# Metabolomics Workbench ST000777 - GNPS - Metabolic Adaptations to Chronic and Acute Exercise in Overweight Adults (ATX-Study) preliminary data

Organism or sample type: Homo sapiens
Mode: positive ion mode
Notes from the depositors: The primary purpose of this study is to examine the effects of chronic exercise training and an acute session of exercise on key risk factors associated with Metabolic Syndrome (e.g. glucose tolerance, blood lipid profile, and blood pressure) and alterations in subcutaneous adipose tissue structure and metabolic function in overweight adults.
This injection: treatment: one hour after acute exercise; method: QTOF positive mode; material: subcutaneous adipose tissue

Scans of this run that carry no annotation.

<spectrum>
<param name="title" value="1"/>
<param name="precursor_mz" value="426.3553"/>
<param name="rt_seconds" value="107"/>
<productMz>426.3574 409.3270 233.1549 199.9523 151.0780 100.1122 88.1105</productMz>
<intensity>100 20 2 8 2 31 22</intensity>
</spectrum>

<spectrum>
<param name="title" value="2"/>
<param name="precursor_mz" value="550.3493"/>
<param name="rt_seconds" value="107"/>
<productMz>550.3491 221.0858 184.0824 184.0706 119.0879</productMz>
<intensity>100 3 3 11 2</intensity>
</spectrum>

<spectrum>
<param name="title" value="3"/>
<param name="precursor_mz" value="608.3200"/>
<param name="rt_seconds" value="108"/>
<productMz>608.3245 548.2957 548.2678 492.2698 489.2335 445.2104 433.2097 389.1727 282.0406 162.9470 104.1164 104.1049</productMz>
<intensity>100 14 1 12 4 3 4 2 2 3 1 1</intensity>
</spectrum>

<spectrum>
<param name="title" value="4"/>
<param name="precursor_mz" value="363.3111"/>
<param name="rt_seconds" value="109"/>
<productMz>321.1523 303.0296 303.0046 302.9435 280.1927 251.0456 242.9854 242.9502 241.0240 215.0322 198.9753 182.9769 153.0707 98.9761</productMz>
<intensity>13 31 9 16 8 100 45 25 26 16 45 12 9 8</intensity>
</spectrum>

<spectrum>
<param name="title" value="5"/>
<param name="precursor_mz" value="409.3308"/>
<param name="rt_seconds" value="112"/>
<productMz>409.3258 391.3270 373.3208 348.9788 321.2444 308.1600 179.1001 165.0918 151.0824 150.0260 88.1161 71.0862</productMz>
<intensity>100 4 4 20 57 11 10 5 26 5 6 4</intensity>
</spectrum>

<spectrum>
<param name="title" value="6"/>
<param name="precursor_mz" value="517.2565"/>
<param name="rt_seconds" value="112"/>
<productMz>457.2776 456.9396 438.9219 378.9089 374.9260 119.0996 119.0853 119.0549</productMz>
<intensity>23 100 23 21 31 18 61 18</intensity>
</spectrum>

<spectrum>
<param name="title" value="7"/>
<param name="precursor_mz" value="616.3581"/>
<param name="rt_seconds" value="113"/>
<productMz>616.3610 557.1599 517.2581 498.1582 498.1421 497.1445 119.0871 100.1136</productMz>
<intensity>96 100 17 6 11 5 4 5</intensity>
</spectrum>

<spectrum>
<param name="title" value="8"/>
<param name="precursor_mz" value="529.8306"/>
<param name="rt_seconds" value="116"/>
<productMz>529.8304 499.7841 492.3657 492.3365 327.3056 327.2865 316.9414 184.0751 104.1119 104.1033</productMz>
<intensity>100 34 26 11 3 12 15 7 5 7</intensity>
</spectrum>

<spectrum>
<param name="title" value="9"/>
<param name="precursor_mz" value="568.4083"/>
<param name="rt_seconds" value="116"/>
<productMz>568.4070 510.3543 492.3448 184.0731 104.1078</productMz>
<intensity>13 100 7 14 3</intensity>
</spectrum>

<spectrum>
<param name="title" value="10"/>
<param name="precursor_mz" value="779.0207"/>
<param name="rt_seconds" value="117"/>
<productMz>779.0321 533.3317 532.3290 516.3672 473.2772 473.2639 457.3044 104.1119 104.1026</productMz>
<intensity>18 11 100 29 5 15 5 1 2</intensity>
</spectrum>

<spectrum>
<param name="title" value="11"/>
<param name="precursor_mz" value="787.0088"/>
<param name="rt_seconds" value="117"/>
<productMz>787.0082 533.3561 533.3275 532.3356 510.3445 473.2653 104.1134 104.1032</productMz>
<intensity>36 1 9 100 2 43 2 1</intensity>
</spectrum>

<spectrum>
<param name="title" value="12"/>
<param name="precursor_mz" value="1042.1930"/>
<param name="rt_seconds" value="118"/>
<productMz>1042.1879 613.4507 533.3393 532.3363 524.3689 473.2638 327.2855 104.1074</productMz>
<intensity>27 3 13 100 2 36 2 2</intensity>
</spectrum>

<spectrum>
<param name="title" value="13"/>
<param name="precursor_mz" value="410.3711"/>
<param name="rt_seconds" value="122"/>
<productMz>410.3752 393.2618 375.2544 323.1726 262.9899 149.0232 104.9911 88.1138 84.0836 59.0623</productMz>
<intensity>100 2 11 2 22 16 1 1 2 15</intensity>
</spectrum>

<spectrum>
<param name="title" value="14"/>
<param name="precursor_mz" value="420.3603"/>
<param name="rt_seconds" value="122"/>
<productMz>420.3626 343.0509 325.0541 325.0313 313.0080 299.0037 255.9811 88.1168</productMz>
<intensity>100 31 82 6 86 12 32 22</intensity>
</spectrum>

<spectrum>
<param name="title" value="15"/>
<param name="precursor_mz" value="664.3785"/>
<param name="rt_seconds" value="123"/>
<productMz>664.3882 647.3585 629.3199 604.1664 591.2910 535.2385 527.3005 517.2098 295.1168 260.1752 219.1742 163.1178 119.0490 105.0675</productMz>
<intensity>95 100 5 3 7 10 14 10 5 3 7 3 4 9</intensity>
</spectrum>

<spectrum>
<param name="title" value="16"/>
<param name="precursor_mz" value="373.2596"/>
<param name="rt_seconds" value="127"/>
<productMz>355.2399 295.1954 290.1174</productMz>
<intensity>20 100 14</intensity>
</spectrum>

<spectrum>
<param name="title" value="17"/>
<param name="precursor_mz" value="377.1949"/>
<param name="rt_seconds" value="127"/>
<productMz>377.1963 304.9074 256.9636 196.9220</productMz>
<intensity>100 4 39 2</intensity>
</spectrum>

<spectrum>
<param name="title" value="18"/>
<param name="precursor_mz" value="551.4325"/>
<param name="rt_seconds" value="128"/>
<productMz>551.4350 498.2159 493.3416 492.2324 491.2215 491.2121 491.1645 491.1339 431.1397 431.1224 295.1932</productMz>
<intensity>80 1 7 2 1 3 2 1 2 1 100</intensity>
</spectrum>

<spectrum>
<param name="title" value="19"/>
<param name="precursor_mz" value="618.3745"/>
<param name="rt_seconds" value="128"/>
<productMz>618.3683 601.2506 559.2009 559.1620 558.4577 558.4243 557.4426 533.3082 88.1176 88.1136</productMz>
<intensity>23 12 78 33 100 33 22 33 13 22</intensity>
</spectrum>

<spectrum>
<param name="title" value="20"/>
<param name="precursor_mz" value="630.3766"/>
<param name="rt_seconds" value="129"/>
<productMz>630.3754 548.3139 532.3367 531.2667 510.1063 504.9727 473.2900 444.9708 119.0880 100.1120</productMz>
<intensity>100 14 2 14 3 4 1 4 8 4</intensity>
</spectrum>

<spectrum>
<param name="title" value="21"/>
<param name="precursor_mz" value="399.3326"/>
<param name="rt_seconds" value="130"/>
<productMz>357.2511 339.2726 339.2379 339.1659 338.9731 321.2254 317.1867 299.1616 298.1913 297.2363 295.1937 279.2158 199.0712 59.0629</productMz>
<intensity>5 23 17 9 4 4 9 16 9 4 4 100 11 6</intensity>
</spectrum>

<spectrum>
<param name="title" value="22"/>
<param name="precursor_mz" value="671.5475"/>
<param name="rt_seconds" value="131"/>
<productMz>671.5452 611.4648 556.3937 551.4329 355.2148 313.2039 295.1939</productMz>
<intensity>1 27 2 100 6 1 77</intensity>
</spectrum>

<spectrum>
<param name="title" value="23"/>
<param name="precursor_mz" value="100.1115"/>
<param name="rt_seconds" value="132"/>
<productMz>100.1148 83.0877 58.0679 55.0571 53.0447</productMz>
<intensity>67 55 5 100 3</intensity>
</spectrum>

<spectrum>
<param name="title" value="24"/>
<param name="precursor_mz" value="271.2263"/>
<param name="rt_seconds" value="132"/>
<productMz>253.2160 197.1272</productMz>
<intensity>100 13</intensity>
</spectrum>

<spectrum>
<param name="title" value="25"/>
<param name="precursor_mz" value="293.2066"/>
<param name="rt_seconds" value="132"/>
<productMz>293.2100 233.0771 192.1239</productMz>
<intensity>100 3 21</intensity>
</spectrum>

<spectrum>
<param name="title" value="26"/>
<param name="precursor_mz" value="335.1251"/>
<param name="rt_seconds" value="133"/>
<productMz>256.2312 149.0232</productMz>
<intensity>66 100</intensity>
</spectrum>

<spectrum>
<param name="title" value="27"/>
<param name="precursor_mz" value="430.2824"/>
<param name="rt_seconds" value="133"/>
<productMz>430.2762 370.2472 370.2270 310.1675 308.1570</productMz>
<intensity>2 4 26 100 6</intensity>
</spectrum>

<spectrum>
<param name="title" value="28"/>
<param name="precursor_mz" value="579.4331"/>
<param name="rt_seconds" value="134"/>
<productMz>579.4315 519.2662 519.2080 519.1445 459.0872 453.1705 415.1665 399.1940 309.2103 304.8971 301.2093</productMz>
<intensity>100 3 9 10 7 3 2 6 1 1 56</intensity>
</spectrum>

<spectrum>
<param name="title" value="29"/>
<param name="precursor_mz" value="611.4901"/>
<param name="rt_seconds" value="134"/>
<productMz>611.4830 569.4229 551.4332 431.1344 355.2067 295.1933 104.1042</productMz>
<intensity>1 1 91 4 4 100 1</intensity>
</spectrum>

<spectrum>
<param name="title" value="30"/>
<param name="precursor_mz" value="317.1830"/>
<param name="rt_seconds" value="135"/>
<productMz>300.1592 256.9638 256.9163 255.2257 214.9515</productMz>
<intensity>72 100 100 66 91</intensity>
</spectrum>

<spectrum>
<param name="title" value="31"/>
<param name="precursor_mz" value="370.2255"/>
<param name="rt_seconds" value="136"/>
<productMz>310.1800 310.1592 223.0997 219.0902 219.0788 87.0511</productMz>
<intensity>56 100 11 52 32 13</intensity>
</spectrum>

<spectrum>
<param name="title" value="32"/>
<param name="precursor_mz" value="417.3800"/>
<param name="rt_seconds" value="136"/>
<productMz>417.3810 400.2207 400.1915 357.2607 357.2310 356.2063 335.1143 297.1973 296.1945 295.2014 295.1879 160.8911 89.1156 88.1116</productMz>
<intensity>100 9 3 3 10 2 4 19 11 6 2 2 4 2</intensity>
</spectrum>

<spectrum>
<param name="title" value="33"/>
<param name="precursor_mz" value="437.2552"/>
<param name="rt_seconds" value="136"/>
<productMz>377.2376 377.1985 256.9637</productMz>
<intensity>5 100 11</intensity>
</spectrum>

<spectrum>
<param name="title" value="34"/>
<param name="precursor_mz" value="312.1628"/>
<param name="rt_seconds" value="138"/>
<productMz>312.1672 295.1370 267.1461 239.1653 239.1470 183.1019 177.1054 133.0871 89.0602 73.0336</productMz>
<intensity>100 2 30 10 27 17 1 3 9 9</intensity>
</spectrum>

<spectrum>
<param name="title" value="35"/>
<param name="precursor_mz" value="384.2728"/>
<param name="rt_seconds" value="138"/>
<productMz>384.2773 367.2687 349.0267 288.9262 277.2185 255.1248 255.1160 227.1294 165.0906 121.0677 73.0348 73.0294 57.0731</productMz>
<intensity>100 3 3 4 3 16 6 23 12 3 1 4 2</intensity>
</spectrum>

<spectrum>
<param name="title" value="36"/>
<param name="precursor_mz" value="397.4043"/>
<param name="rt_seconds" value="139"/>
<productMz>397.4059 380.3903 379.2556 338.1955 337.1814 324.3244 315.1607 296.1907 295.1860 256.9582 216.9443 88.1136 59.0698 59.0636</productMz>
<intensity>100 5 3 3 7 10 4 8 3 6 2 4 3 8</intensity>
</spectrum>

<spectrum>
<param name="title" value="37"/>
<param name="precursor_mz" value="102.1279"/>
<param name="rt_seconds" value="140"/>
<productMz>102.1297 74.0970 61.0707 60.0840 60.0468 59.9055 57.0718</productMz>
<intensity>100 1 1 19 29 1 1</intensity>
</spectrum>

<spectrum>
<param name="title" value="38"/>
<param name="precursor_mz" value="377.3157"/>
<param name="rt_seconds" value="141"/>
<productMz>317.1972 317.0213 274.9811 256.9647 214.9529 196.9210 98.9763</productMz>
<intensity>2 13 3 100 4 3 5</intensity>
</spectrum>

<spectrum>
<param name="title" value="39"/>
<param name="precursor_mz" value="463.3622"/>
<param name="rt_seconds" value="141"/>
<productMz>463.3621 403.2054 342.0178 88.1149</productMz>
<intensity>100 70 5 7</intensity>
</spectrum>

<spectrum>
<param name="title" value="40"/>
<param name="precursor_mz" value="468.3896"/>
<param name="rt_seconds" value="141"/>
<productMz>468.3846 451.3758 303.9429 283.1852 283.1707 177.1108 133.0911 89.0608</productMz>
<intensity>100 18 7 22 54 34 20 4</intensity>
</spectrum>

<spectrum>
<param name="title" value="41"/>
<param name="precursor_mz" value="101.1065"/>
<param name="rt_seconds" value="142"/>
<productMz>101.1090 84.0908 71.0549 60.0491 59.0646 56.0603 55.0573</productMz>
<intensity>100 25 9 2 30 26 6</intensity>
</spectrum>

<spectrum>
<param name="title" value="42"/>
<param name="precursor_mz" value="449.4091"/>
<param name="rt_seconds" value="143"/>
<productMz>449.4142 84.0814 59.0637</productMz>
<intensity>100 9 15</intensity>
</spectrum>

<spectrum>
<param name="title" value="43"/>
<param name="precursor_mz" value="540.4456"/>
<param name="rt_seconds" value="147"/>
<productMz>540.4424 523.4429 523.4044 480.2009 479.1998 177.1105 89.0617 88.1221</productMz>
<intensity>94 15 39 100 12 14 7 3</intensity>
</spectrum>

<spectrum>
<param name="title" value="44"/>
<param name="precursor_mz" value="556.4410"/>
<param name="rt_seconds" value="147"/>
<productMz>556.4361 494.2031 452.1617 371.2272 321.2148 177.0994 133.0830 101.0613 89.0612 88.1112</productMz>
<intensity>100 2 17 23 1 1 4 1 4 1</intensity>
</spectrum>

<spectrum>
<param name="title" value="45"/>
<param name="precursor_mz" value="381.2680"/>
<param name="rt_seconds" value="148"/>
<productMz>321.2099 320.9838 320.9260 298.1732 276.9908 260.9564 260.9191 258.9872 216.9350 214.9868 214.9557 200.9677 172.9437 154.9310</productMz>
<intensity>100 10 6 4 5 27 4 3 8 14 3 4 25 11</intensity>
</spectrum>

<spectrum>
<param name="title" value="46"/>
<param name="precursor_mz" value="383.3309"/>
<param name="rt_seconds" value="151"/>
<productMz>383.3283 339.0044 323.2204 323.0146 322.9880 271.1581 256.9655 218.9447 218.9106 174.9213 172.9823 165.0903 130.9336 59.0651</productMz>
<intensity>100 8 4 8 19 6 3 15 6 4 4 4 11 4</intensity>
</spectrum>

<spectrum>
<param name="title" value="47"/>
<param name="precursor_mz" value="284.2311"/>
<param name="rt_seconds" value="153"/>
<productMz>267.1450 249.1382 239.1490 228.0952 177.1126 151.1001 133.0858 129.1022 127.0854 112.9211 89.0605 88.1213 88.1135 73.0301</productMz>
<intensity>74 5 100 7 7 5 36 2 4 3 13 2 5 16</intensity>
</spectrum>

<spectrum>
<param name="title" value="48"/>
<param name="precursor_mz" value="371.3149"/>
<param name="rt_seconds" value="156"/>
<productMz>371.3145 354.3451 354.3304 334.7749 312.1831 241.1136 100.1154 88.1185 59.0635</productMz>
<intensity>97 33 11 43 86 9 12 11 100</intensity>
</spectrum>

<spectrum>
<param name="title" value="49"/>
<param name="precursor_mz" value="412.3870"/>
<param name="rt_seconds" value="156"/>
<productMz>412.3912 395.3915 311.1615 310.1782 102.1265 100.1120 88.1111 83.0888 59.0644</productMz>
<intensity>100 4 15 6 4 99 37 4 39</intensity>
</spectrum>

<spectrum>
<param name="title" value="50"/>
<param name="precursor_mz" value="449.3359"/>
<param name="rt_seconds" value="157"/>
<productMz>389.2398 366.2167 88.1145 59.0635</productMz>
<intensity>100 97 24 42</intensity>
</spectrum>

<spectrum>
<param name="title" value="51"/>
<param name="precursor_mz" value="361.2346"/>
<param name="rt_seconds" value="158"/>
<productMz>240.9859 98.9747</productMz>
<intensity>100 13</intensity>
</spectrum>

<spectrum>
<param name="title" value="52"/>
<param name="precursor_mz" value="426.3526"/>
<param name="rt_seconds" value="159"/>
<productMz>426.3549 102.1286 100.1129 88.1173 88.1099</productMz>
<intensity>100 4 46 33 8</intensity>
</spectrum>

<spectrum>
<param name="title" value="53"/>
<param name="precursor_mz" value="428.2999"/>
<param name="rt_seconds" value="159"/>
<productMz>428.2982 383.2778 299.1673 299.1486 289.8951 271.1736 271.1544 165.0949 133.0803 121.0676 102.1266 100.1135 88.1168</productMz>
<intensity>100 1 7 7 2 3 16 6 3 2 4 3 6</intensity>
</spectrum>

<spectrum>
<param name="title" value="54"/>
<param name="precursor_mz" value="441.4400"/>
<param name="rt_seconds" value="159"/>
<productMz>381.2468 321.2054 172.9416 88.1120</productMz>
<intensity>100 58 7 18</intensity>
</spectrum>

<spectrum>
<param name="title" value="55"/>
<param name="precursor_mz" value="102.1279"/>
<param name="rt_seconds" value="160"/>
<productMz>102.1295 74.0977 60.0833 60.0471 58.0693</productMz>
<intensity>100 1 25 31 2</intensity>
</spectrum>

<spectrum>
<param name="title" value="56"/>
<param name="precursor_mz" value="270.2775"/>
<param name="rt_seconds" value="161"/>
<productMz>270.2779 253.1768 235.1644 235.1180 125.0545 59.0510</productMz>
<intensity>100 10 6 10 2 3</intensity>
</spectrum>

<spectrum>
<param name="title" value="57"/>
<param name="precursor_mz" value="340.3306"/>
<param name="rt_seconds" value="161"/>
<productMz>340.3260 298.1793 239.1376 211.0944 191.1000 135.0794 73.0291 59.0625 57.0745</productMz>
<intensity>19 24 11 100 29 12 30 57 28</intensity>
</spectrum>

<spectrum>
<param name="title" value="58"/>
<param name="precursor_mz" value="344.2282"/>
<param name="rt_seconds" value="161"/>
<productMz>344.2310 327.2152 327.2053 327.1066 327.0786 327.0109 251.0321 251.0020 215.0206 175.0079 174.9918 153.0760 152.0594 98.9854</productMz>
<intensity>11 3 11 9 100 89 2 38 15 4 30 8 11 33</intensity>
</spectrum>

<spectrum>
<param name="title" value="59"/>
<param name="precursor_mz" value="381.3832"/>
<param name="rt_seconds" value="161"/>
<productMz>381.3874 364.3262 321.2294 260.9570 260.9434 216.9332 214.9892 172.9410 154.9354 102.1264 100.1126 83.0873 59.0684 59.0619</productMz>
<intensity>8 17 47 88 14 13 16 60 11 22 100 8 7 7</intensity>
</spectrum>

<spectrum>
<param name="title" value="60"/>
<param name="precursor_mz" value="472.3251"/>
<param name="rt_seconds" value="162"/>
<productMz>427.3038 367.9871 315.1882 121.0677</productMz>
<intensity>83 39 90 100</intensity>
</spectrum>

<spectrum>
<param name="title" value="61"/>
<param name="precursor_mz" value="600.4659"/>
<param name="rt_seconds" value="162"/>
<productMz>600.4630 583.4232 540.1507 415.2478 133.0842</productMz>
<intensity>100 10 24 44 2</intensity>
</spectrum>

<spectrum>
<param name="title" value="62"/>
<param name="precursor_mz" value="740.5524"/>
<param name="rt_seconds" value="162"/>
<productMz>740.5467 723.5197 309.2779 133.0952</productMz>
<intensity>100 15 56 2</intensity>
</spectrum>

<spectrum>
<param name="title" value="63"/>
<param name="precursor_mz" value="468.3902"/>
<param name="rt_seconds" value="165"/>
<productMz>468.3886 451.3582 283.1751 177.1187 133.0837 89.0660 88.1122</productMz>
<intensity>100 24 43 9 9 2 8</intensity>
</spectrum>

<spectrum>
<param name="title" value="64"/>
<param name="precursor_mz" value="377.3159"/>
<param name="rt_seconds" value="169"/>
<productMz>377.3171 362.1903 347.1685 317.0208 316.9837 274.9800 256.9638 214.9560 196.9242 98.9756</productMz>
<intensity>6 18 2 6 1 1 100 2 1 6</intensity>
</spectrum>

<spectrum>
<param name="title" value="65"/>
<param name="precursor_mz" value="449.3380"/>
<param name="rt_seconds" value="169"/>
<productMz>449.3392 238.9530 59.0644</productMz>
<intensity>100 3 13</intensity>
</spectrum>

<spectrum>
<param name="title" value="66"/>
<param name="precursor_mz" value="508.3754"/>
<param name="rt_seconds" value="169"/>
<productMz>508.3760 167.9890 88.1172 88.1111</productMz>
<intensity>100 6 17 9</intensity>
</spectrum>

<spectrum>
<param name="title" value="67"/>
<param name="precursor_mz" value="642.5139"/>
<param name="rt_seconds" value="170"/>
<productMz>642.5181 625.4957 625.4727 560.3766 522.3737 402.3171 256.2558 177.1067 133.0895 88.1124</productMz>
<intensity>100 24 6 2 24 4 4 2 3 1</intensity>
</spectrum>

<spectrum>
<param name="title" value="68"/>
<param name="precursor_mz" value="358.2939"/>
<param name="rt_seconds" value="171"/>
<productMz>358.2959 341.3052 341.0942 313.1440 298.2714 256.2615 247.0594 229.0360 226.0766 212.2388 167.0872 165.0684 152.0649 87.0471</productMz>
<intensity>93 2 100 5 9 2 3 2 2 4 3 3 2 10</intensity>
</spectrum>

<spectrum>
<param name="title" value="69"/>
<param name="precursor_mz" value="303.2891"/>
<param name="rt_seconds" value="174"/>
<productMz>261.1729 244.1164 243.0447 231.0854 220.9661 199.0260 198.9224 198.9106 183.0263 182.9997 181.0157 180.9802 139.0014 138.9678</productMz>
<intensity>44 43 27 20 31 22 29 58 17 32 61 48 25 100</intensity>
</spectrum>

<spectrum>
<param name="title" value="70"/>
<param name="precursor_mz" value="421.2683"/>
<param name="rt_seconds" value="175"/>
<productMz>421.2675 361.0475 338.9904 338.9660 300.9922 300.8683 272.9832 272.9389 262.9813 257.0209 256.9992 256.9710 198.9560 169.0255</productMz>
<intensity>100 36 24 97 35 27 30 39 26 25 85 36 30 23</intensity>
</spectrum>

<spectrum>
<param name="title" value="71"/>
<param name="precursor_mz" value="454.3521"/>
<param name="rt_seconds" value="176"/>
<productMz>454.3559 437.3515 413.2577 394.1378 334.1436 271.9779 88.1239 88.1148</productMz>
<intensity>100 15 31 5 13 4 9 31</intensity>
</spectrum>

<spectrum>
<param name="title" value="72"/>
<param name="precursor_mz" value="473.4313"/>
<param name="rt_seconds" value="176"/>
<productMz>473.4287 428.3077 428.2891 413.2697 316.1867 315.1797 277.2028 234.1987 165.0897 121.0638 89.0627 88.1129 88.0773 59.0645</productMz>
<intensity>100 6 1 11 4 17 1 2 3 1 1 58 2 1</intensity>
</spectrum>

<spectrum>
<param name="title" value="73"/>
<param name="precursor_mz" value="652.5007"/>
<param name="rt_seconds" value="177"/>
<productMz>652.5012 635.4639 548.1254 487.2592 353.2922 326.3113 309.2757 262.1111 89.0630</productMz>
<intensity>100 29 8 5 15 26 95 6 3</intensity>
</spectrum>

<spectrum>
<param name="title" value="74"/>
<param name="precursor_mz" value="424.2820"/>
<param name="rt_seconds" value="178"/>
<productMz>424.2775 422.2741 422.2581 407.3356 407.2602 389.2563 323.2240 266.1448 239.1458 237.1474 222.1242 177.1219 133.0868 89.0619</productMz>
<intensity>100 6 17 13 2 2 5 4 18 22 3 1 1 2</intensity>
</spectrum>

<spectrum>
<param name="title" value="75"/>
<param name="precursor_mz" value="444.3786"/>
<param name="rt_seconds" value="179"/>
<productMz>444.3788 427.3060 384.2506 371.2318 324.2300 323.2332 323.2189 315.1803 310.2119 309.2148 221.1440 165.0893 133.0867 59.0627</productMz>
<intensity>100 25 4 2 9 2 2 13 2 3 2 2 2 18</intensity>
</spectrum>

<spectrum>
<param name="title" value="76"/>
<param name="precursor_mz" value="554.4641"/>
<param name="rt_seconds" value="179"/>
<productMz>554.4637 537.4360 537.1450 519.1368 494.2269 445.1245 429.0883 371.1014 355.0671 297.0837 281.0510 266.9987 223.0625 207.0314</productMz>
<intensity>4 4 5 6 2 2 4 100 72 6 26 25 25 14</intensity>
</spectrum>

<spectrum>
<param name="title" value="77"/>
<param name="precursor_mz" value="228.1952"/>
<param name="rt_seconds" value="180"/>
<productMz>228.1936 211.1699 193.1611 175.1478 137.0947 127.0878 127.0830 109.1083 97.1034 95.0888 81.0746 69.0739 67.0554 55.0592</productMz>
<intensity>100 12 28 45 6 9 6 12 3 14 16 8 11 6</intensity>
</spectrum>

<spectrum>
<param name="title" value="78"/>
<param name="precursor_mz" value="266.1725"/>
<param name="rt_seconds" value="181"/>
<productMz>266.1740 249.0916 117.0159 88.1124</productMz>
<intensity>100 53 24 3</intensity>
</spectrum>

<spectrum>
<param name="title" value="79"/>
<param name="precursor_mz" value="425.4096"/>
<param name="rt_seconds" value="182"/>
<productMz>425.4146 408.4055 408.2629 338.2119 326.3016 324.2363 323.2277 100.1144 96.9929 80.9547 80.9451 59.0593</productMz>
<intensity>84 24 24 11 100 31 47 78 6 16 10 13</intensity>
</spectrum>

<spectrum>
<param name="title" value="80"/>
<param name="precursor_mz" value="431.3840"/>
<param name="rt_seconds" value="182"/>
<productMz>431.3855 244.2015 173.1290 84.0797</productMz>
<intensity>100 9 4 5</intensity>
</spectrum>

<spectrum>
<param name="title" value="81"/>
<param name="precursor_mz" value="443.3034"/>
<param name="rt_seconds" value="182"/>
<productMz>408.2629 401.2634 383.2870 383.2662 383.2461 323.2257 309.2169 309.2029 293.2194</productMz>
<intensity>4 2 2 11 19 100 8 8 3</intensity>
</spectrum>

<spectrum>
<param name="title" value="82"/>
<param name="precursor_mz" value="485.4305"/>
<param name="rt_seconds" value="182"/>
<productMz>485.4303 425.2738 425.2085 379.2482 324.2163 323.2154 100.1127 83.0842 55.0571</productMz>
<intensity>100 11 13 6 16 6 35 5 3</intensity>
</spectrum>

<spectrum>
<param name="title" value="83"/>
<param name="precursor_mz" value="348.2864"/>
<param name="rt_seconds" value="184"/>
<productMz>348.2891 331.2849 331.0017 313.1690 276.9011 254.9953 253.0132 176.9927 174.9887 113.0723 98.9874 80.9769</productMz>
<intensity>100 8 74 15 7 38 5 19 12 7 71 4</intensity>
</spectrum>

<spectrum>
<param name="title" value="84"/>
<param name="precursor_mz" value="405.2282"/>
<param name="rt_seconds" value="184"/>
<productMz>405.2337 344.9682</productMz>
<intensity>100 14</intensity>
</spectrum>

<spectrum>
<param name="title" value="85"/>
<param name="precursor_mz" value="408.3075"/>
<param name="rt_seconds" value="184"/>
<productMz>408.3076 406.2906 391.2815 362.3066 266.1702 250.1767 222.1824 221.1751 206.1523 178.1187 167.0328 164.1050 149.0217 81.0193</productMz>
<intensity>100 25 46 23 27 75 5 74 10 15 11 9 46 10</intensity>
</spectrum>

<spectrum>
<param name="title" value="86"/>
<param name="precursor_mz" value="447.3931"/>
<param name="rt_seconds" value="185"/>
<productMz>447.3896 374.3250 374.2990 327.2222 313.2043</productMz>
<intensity>100 4 17 12 11</intensity>
</spectrum>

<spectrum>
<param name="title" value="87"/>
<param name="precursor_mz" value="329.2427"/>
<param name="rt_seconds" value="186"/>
<productMz>329.2441 312.1752 312.1577 284.1711 270.1407 252.9952 250.9943 176.9888 174.9927 98.9843 80.9758</productMz>
<intensity>100 2 4 14 2 19 3 14 21 44 3</intensity>
</spectrum>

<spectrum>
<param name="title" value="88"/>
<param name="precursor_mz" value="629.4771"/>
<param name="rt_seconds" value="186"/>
<productMz>629.4728 345.2089 285.1033</productMz>
<intensity>100 5 11</intensity>
</spectrum>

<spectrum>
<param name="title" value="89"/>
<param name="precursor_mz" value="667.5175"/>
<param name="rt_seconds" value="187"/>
<productMz>667.5157 649.4985 607.4949 415.2773 383.2459 353.2302 327.2251 323.2258 309.2097</productMz>
<intensity>100 1 13 1 4 1 1 16 22</intensity>
</spectrum>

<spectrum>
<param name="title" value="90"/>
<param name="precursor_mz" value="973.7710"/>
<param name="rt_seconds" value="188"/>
<productMz>973.7652 913.7437 913.7120 913.6970 689.4958 629.5117 629.4747 615.4719 615.4500 437.2523 367.2751</productMz>
<intensity>100 24 1 1 67 1 6 7 5 2 3</intensity>
</spectrum>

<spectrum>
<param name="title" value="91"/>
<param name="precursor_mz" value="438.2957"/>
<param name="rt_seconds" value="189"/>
<productMz>438.2973 421.2729 169.0263 112.9995 83.0865</productMz>
<intensity>26 100 63 12 1</intensity>
</spectrum>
